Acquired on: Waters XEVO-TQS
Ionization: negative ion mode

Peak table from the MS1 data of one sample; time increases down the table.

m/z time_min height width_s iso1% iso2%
116.000 4.17 2.1e6 37 - -
214.402 4.22 1.3e7 50 - -
206.207 4.22 1.2e7 40 - -
216.386 4.22 8.9e6 24 - -
206.271 4.22 6.7e6 34 - -
116.384 4.22 5.4e6 121 - -
292.441 4.22 5.3e6 29 - -
207.424 4.22 5.0e6 32 - -
296.474 4.22 4.0e6 37 - -
298.906 4.22 3.8e6 32 - -
298.778 4.22 3.1e6 42 - -
294.169 4.22 2.7e6 42 - -
115.808 4.22 2.4e6 34 - -
205.311 4.26 1.1e7 37 - -
212.353 4.26 1.0e7 53 - -
213.185 4.26 6.6e6 34 - -
208.064 4.26 6.2e6 34 - -
294.809 4.26 5.2e6 26 - -
303.195 4.26 4.5e6 16 - -
217.411 4.26 4.2e6 29 - -
210.689 4.26 3.4e6 45 - -
296.218 4.26 3.0e6 16 - -
201.022 4.26 2.5e6 37 - -
123.555 4.30 9.6e6 45 - -
303.708 4.30 8.8e6 18 - -
303.579 4.30 7.6e6 18 - -
294.361 4.30 7.0e6 18 - -
294.681 4.30 7.0e6 37 - -
303.836 4.30 6.7e6 18 - -
303.900 4.30 6.4e6 16 - -
301.403 4.30 6.3e6 16 - -
294.489 4.30 5.9e6 34 - -
216.322 4.30 5.9e6 37 - -
208.128 4.30 5.3e6 45 - -
304.028 4.30 5.3e6 16 - -
292.825 4.30 5.3e6 32 - -
296.602 4.30 4.8e6 18 - -
303.259 4.30 4.8e6 16 - -
292.633 4.30 4.4e6 37 - -
301.339 4.30 4.4e6 16 - -
225.669 4.30 4.1e6 16 - -
211.265 4.30 3.6e6 47 - -
207.360 4.30 3.5e6 53 - -
124.259 4.30 3.4e6 16 - -
292.184 4.30 3.2e6 16 - -
298.458 4.30 2.5e6 34 - -
207.296 4.30 2.5e6 26 - -
293.145 4.30 2.2e6 13 - -
221.828 4.30 2.1e6 16 - -
299.290 4.30 1.9e6 24 - -
213.057 4.35 1.2e7 21 - -
303.772 4.35 7.4e6 18 - -
303.516 4.35 7.1e6 34 - -
292.505 4.35 6.6e6 32 - -
312.478 4.35 6.0e6 13 - -
303.964 4.35 5.8e6 16 - -
312.414 4.35 5.5e6 13 - -
207.680 4.35 5.4e6 50 - -
301.531 4.35 5.3e6 16 - -
292.569 4.35 5.1e6 18 - -
210.881 4.35 4.9e6 42 - -
292.312 4.35 4.8e6 16 - -
292.761 4.35 4.8e6 34 - -
312.350 4.35 4.6e6 13 - -
314.847 4.35 3.9e6 11 - -
292.249 4.35 3.8e6 26 - -
314.398 4.35 3.7e6 24 - -
314.142 4.35 3.6e6 11 - -
208.192 4.35 3.4e6 16 - -
310.429 4.35 3.2e6 13 - -
338.661 4.35 3.2e6 13 - -
301.211 4.35 3.2e6 16 - -
314.910 4.35 3.1e6 29 - -
297.178 4.35 3.0e6 21 - -
203.198 4.35 3.0e6 45 - -
298.650 4.35 2.8e6 34 - -
205.183 4.35 2.7e6 16 - -
296.346 4.35 2.6e6 18 - -
200.573 4.35 2.2e6 34 - -
256.078 4.35 1.8e6 13 - -
204.223 4.39 1.0e7 37 - -
203.262 4.39 8.5e6 21 - -
207.744 4.39 7.9e6 32 - -
303.451 4.39 7.6e6 18 - -
217.347 4.39 7.1e6 34 - -
303.387 4.39 6.7e6 16 - -
294.873 4.39 6.6e6 18 - -
314.590 4.39 6.5e6 13 - -
205.247 4.39 6.0e6 37 - -
310.685 4.39 6.0e6 16 - -
301.979 4.39 5.9e6 16 - -
294.937 4.39 5.9e6 18 - -
207.616 4.39 5.7e6 42 - -
303.323 4.39 5.5e6 16 - -
314.782 4.39 5.2e6 13 - -
301.723 4.39 4.9e6 16 - -
216.258 4.39 4.7e6 37 - -
223.813 4.39 4.7e6 29 - -
296.922 4.39 4.6e6 16 - -
301.275 4.39 4.6e6 16 - -
295.001 4.39 4.6e6 16 - -
292.953 4.39 4.1e6 40 - -
312.158 4.39 4.0e6 13 - -
314.975 4.39 3.7e6 42 - -
304.092 4.39 3.4e6 16 - -
225.797 4.39 2.8e6 13 - -
312.094 4.39 2.3e6 18 - -
206.847 4.39 1.9e6 16 - -
116.961 4.44 1.4e7 126 - -
116.897 4.44 1.4e7 124 - -
116.576 4.44 1.0e7 126 - -
116.448 4.44 8.0e6 126 - -
223.493 4.44 6.4e6 34 - -
207.808 4.44 6.2e6 40 - -
294.745 4.44 5.9e6 37 - -
294.425 4.44 5.9e6 40 - -
294.617 4.44 5.9e6 26 - -
223.621 4.44 5.8e6 24 - -
294.297 4.44 5.6e6 16 - -
292.697 4.44 5.4e6 34 - -
223.685 4.44 5.2e6 29 - -
294.553 4.44 5.1e6 40 - -
301.595 4.44 5.1e6 16 - -
294.233 4.44 4.9e6 18 - -
222.020 4.44 4.7e6 13 - -
301.659 4.44 4.7e6 16 - -
207.488 4.44 4.6e6 34 - -
223.557 4.44 4.6e6 26 - -
211.137 4.44 4.3e6 13 - -
312.990 4.44 4.3e6 13 - -
296.730 4.44 4.3e6 58 - -
225.605 4.44 4.0e6 13 - -
314.206 4.44 3.9e6 13 - -
310.493 4.44 3.8e6 13 - -
62.027 4.44 3.6e6 16 - -
314.654 4.44 3.0e6 13 - -
225.477 4.44 2.7e6 16 - -
62.091 4.44 2.3e6 18 - -
222.084 4.44 2.3e6 13 - -
225.989 4.44 2.1e6 13 - -
127.845 4.44 2.1e6 18 - -
297.114 4.44 2.0e6 18 - -
204.735 4.44 1.8e6 16 - -
223.877 4.48 5.9e6 24 - -
142.314 4.57 8.9e6 16 - -
306.972 4.57 6.8e6 18 - -
306.716 4.57 5.2e6 16 - -
306.268 4.61 1.4e7 16 - -
553.104 4.61 1.3e7 11 - -
798.447 4.61 1.3e7 11 - -
388.976 4.61 1.3e7 16 - -
388.656 4.61 1.3e7 13 - -
553.040 4.61 1.3e7 16 - -
470.657 4.61 1.3e7 16 - -
471.106 4.61 1.3e7 18 - -
388.912 4.61 1.2e7 13 - -
388.720 4.61 1.1e7 16 - -
389.169 4.61 1.1e7 13 - -
389.040 4.61 1.1e7 16 - -
799.151 4.61 1.1e7 11 - -
222.404 4.61 1.0e7 16 - -
389.104 4.61 9.9e6 21 - -
141.481 4.61 9.7e6 21 - -
799.087 4.61 9.0e6 11 - -
306.396 4.61 8.0e6 16 - -
471.298 4.61 7.8e6 11 - -
553.360 4.61 7.6e6 13 - -
389.297 4.61 6.6e6 13 - -
553.424 4.61 6.4e6 13 - -
714.022 4.61 6.4e6 11 - -
471.362 4.61 6.2e6 13 - -
306.460 4.61 6.1e6 16 - -
307.164 4.61 5.5e6 11 - -
307.100 4.61 4.8e6 11 - -
224.005 4.61 4.3e6 29 - -
224.069 4.61 4.0e6 26 - -
635.164 4.66 1.3e7 11 - -
388.784 4.66 1.3e7 13 - -
798.767 4.66 1.3e7 11 - -
470.978 4.66 1.3e7 16 - -
553.168 4.66 1.3e7 13 - -
798.575 4.66 1.3e7 11 - -
798.895 4.66 1.2e7 11 - -
553.232 4.66 1.2e7 13 - -
388.848 4.66 1.2e7 16 - -
471.042 4.66 1.1e7 13 - -
799.023 4.66 1.1e7 11 - -
142.058 4.66 1.0e7 21 - -
798.959 4.66 9.7e6 11 - -
635.292 4.66 9.7e6 11 - -
717.286 4.66 9.3e6 11 - -
306.332 4.66 8.7e6 18 - -
389.233 4.66 8.4e6 13 - -
141.610 4.66 7.5e6 21 - -
306.524 4.66 4.9e6 11 - -
306.588 4.66 4.9e6 11 - -
635.420 4.66 4.8e6 11 - -
307.228 4.66 4.7e6 11 - -
837.811 4.66 4.6e6 11 - -
307.036 4.66 4.3e6 18 - -
